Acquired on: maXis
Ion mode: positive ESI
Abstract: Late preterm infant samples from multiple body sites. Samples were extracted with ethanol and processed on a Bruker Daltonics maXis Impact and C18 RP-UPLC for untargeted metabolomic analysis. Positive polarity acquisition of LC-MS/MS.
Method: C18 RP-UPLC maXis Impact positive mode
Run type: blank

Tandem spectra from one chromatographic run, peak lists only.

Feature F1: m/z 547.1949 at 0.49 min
337.1048 100
338.1105 23
233.0791 16
253.0219 2
339.1128 2

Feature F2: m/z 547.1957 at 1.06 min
337.1042 100
338.1078 19
233.0766 16
283.0309 3

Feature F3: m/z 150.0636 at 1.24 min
105.0350 100
95.0499 36
77.0404 25
106.0492 5
99.0019 5

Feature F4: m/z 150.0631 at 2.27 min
105.0366 100
95.0497 43
77.0405 30
106.0449 8
122.0196 5
128.9882 5

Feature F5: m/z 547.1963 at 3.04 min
337.1039 100
338.1079 23
233.0781 13
339.1108 3
494.0028 2

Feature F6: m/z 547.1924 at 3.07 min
337.1032 100
338.1046 19
233.0772 12
339.1086 3

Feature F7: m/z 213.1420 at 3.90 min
105.0346 100
149.0601 40
129.0466 24
106.0390 11
95.0519 8
145.0417 7
113.0181 5
150.0635 4
108.9140 4
131.0236 3

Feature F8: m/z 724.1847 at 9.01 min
525.3523 100
496.3275 98
389.2486 81
447.2911 74
438.2890 72
380.2461 71
563.3812 66
409.2711 66
108.0870 55
505.3380 54
554.3779 50
186.1245 49
115.0758 45
621.4056 43

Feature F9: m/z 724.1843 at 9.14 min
505.3291 100
117.0909 98
438.2820 87
563.3788 82
409.2733 81
447.2930 81
621.4202 71
175.1318 67
525.3550 64
389.2512 58
496.3326 48
679.4592 43
115.0765 42
99.0804 41
496.8331 40
448.2989 40
371.2376 35
554.3774 34
273.1850 34
622.4232 31
467.8095 29
467.2853 26

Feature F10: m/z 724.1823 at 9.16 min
621.4190 100
447.2941 96
380.2476 80
679.4617 76
117.0915 71
467.3031 64
525.3474 58
563.3773 58
186.1236 54
438.2875 52
175.1334 50
496.8301 49
505.3432 49
99.0802 45
525.8520 43
157.1051 42
409.2708 40
680.4601 39
313.2012 38
410.2748 37
389.2480 33
554.3669 33

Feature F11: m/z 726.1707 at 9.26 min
726.1668 100
438.2895 20
467.3104 20
496.3318 14
409.2650 14
447.2890 13
389.2523 12
496.8342 11
679.4566 11
563.3737 10
505.3366 9
621.4178 9
175.1347 8
467.8122 8
117.0905 8
380.2438 7
409.7732 7
525.8568 7
583.3951 7
525.3505 6
157.1037 6
612.4154 6

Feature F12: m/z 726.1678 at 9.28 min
726.1683 100
337.1044 14
409.2686 14
467.3074 12
447.2924 12
679.4584 11
438.2884 11
117.0915 11
389.2507 10
380.2501 9
563.3771 8
525.3539 8
496.3343 7
621.4185 7
351.2271 7
467.8123 7
505.3294 7
680.4655 7
525.8525 6
438.7858 6
409.7708 6
157.1218 5
